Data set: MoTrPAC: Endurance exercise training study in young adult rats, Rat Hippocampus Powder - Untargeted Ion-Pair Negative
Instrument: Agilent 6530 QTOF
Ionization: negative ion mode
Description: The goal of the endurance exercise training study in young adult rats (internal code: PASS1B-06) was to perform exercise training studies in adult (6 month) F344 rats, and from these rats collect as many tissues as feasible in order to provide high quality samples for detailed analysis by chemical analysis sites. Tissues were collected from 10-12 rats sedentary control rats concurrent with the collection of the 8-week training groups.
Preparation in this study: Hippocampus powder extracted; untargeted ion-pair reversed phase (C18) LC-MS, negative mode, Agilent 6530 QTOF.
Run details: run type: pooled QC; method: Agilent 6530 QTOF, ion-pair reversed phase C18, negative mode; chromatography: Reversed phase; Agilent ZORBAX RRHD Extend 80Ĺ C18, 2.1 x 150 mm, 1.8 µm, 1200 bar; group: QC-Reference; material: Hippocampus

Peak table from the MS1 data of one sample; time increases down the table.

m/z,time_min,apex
696.921,2.04,1.1e3
480.985,2.06,3.8e3
398.982,2.06,3.1e3
545.015,2.06,2.8e3
562.988,2.06,2.2e3
206.010,2.06,2.2e3
796.960,2.06,1.7e3
510.934,2.06,1.6e3
703.002,2.06,1.6e3
738.957,2.06,1.4e3
316.979,2.06,1.4e3
722.975,2.06,1.3e3
690.909,2.06,1.3e3
696.986,2.06,1.2e3
603.988,2.06,1.1e3
394.960,2.06,1.1e3
785.002,2.06,1.0e3
381.009,2.08,4.9e3
638.974,2.08,3.7e3
474.968,2.08,3.5e3
299.006,2.08,3.0e3
656.950,2.08,2.1e3
558.968,2.08,2.0e3
658.942,2.08,1.8e3
516.954,2.08,1.7e3
576.942,2.08,1.7e3
627.018,2.08,1.6e3
559.973,2.08,1.5e3
621.962,2.08,1.4e3
236.971,2.08,1.4e3
146.966,2.08,1.2e3
578.940,2.08,1.2e3
512.932,2.08,1.1e3
621.002,2.09,3.0e3
392.965,2.09,2.3e3
600.959,2.09,1.1e3
374.993,2.11,3.4e3
714.960,2.11,1.8e3
550.956,2.13,1.1e3
420.059,2.14,2.0e3
442.041,2.16,2.1e3
114.935,2.16,1.0e3
136.107,2.18,2.0e3
476.076,2.18,1.3e3
491.132,2.19,2.5e3
612.193,2.19,1.8e3
339.164,2.19,1.6e3
405.106,2.19,1.3e3
360.130,2.21,3.5e3
333.143,2.21,3.2e3
486.222,2.21,2.7e3
383.125,2.21,2.5e3
189.097,2.21,2.0e3
277.085,2.21,2.0e3
568.225,2.21,2.0e3
562.206,2.21,2.0e3
497.151,2.21,1.8e3
530.185,2.21,1.8e3
361.139,2.21,1.5e3
629.154,2.21,1.3e3
436.242,2.21,1.3e3
616.092,2.21,1.2e3
512.224,2.21,1.1e3
619.117,2.21,1.1e3
415.148,2.23,2.1e3
327.063,2.23,2.0e3
480.202,2.23,1.4e3
536.206,2.23,1.3e3
473.062,2.23,1.2e3
409.129,2.24,3.0e3
459.119,2.24,2.1e3
513.115,2.24,1.5e3
179.057,2.24,1.4e3
509.105,2.24,1.3e3
548.044,2.24,1.3e3
673.109,2.24,1.1e3
511.103,2.24,1.1e3
467.048,2.24,1.1e3
573.134,2.26,1.3e3
552.059,2.28,2.3e3
580.991,2.29,1.2e3
554.061,2.31,1.2e3
546.041,2.33,2.4e3
628.045,2.33,2.0e3
476.966,2.33,1.3e3
558.970,2.33,1.2e3
376.098,2.34,3.2e3
534.085,2.34,2.8e3
634.063,2.34,1.7e3
710.049,2.34,1.4e3
467.052,2.34,1.1e3
603.052,2.34,1.1e3
681.146,2.34,1.1e3
310.150,2.36,3.9e3
529.176,2.36,3.3e3
132.924,2.36,2.3e3
453.193,2.36,2.3e3
271.005,2.36,2.0e3
136.107,2.36,1.9e3
599.141,2.36,1.4e3
